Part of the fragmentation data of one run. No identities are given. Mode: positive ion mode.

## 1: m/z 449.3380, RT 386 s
mz,intensity
59.063,59
366.186,7
449.339,100

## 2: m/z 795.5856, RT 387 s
mz,intensity
579.532,100
778.557,14
795.579,7

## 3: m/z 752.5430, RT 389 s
mz,intensity
579.535,100
580.539,12
752.543,38

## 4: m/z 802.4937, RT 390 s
mz,intensity
223.972,2
445.203,24
463.217,2
532.233,28
579.536,3
715.458,67
802.493,100

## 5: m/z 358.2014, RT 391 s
mz,intensity
149.021,4
152.065,4
165.067,2
205.084,5
229.037,10
256.964,28
341.098,100

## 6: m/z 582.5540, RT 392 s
mz,intensity
59.063,7
88.115,8
582.549,100

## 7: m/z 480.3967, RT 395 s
mz,intensity
88.113,61
89.118,22
223.071,6
237.926,5
281.048,7
372.965,14
397.242,4
420.218,6
463.376,5
480.394,100

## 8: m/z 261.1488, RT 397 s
mz,intensity
98.977,100
99.979,26
140.002,31
141.006,21
159.000,17
159.034,23
160.004,8
160.038,35
201.066,18
220.101,13

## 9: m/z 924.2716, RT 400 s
mz,intensity
281.051,6
341.017,9
355.069,24
371.101,23
429.089,20
445.119,15
503.114,3
519.137,3
889.232,15
924.269,100

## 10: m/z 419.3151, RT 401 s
mz,intensity
59.068,13
85.103,17
88.112,16
89.114,10
137.058,10
149.022,43
149.031,11
167.037,8
293.173,100
419.311,66

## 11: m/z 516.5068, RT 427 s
mz,intensity
143.016,2
264.269,100
330.217,3
516.512,80

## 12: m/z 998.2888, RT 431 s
mz,intensity
281.051,6
341.018,6
355.070,19
371.101,19
429.089,14
445.119,13
503.107,7
519.136,3
963.251,11
998.286,100

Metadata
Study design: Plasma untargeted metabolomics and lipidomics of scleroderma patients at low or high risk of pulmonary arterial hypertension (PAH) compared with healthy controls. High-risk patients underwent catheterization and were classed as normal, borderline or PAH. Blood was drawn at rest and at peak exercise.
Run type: standard
Method: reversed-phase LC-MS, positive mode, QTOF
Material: lipid standards
Data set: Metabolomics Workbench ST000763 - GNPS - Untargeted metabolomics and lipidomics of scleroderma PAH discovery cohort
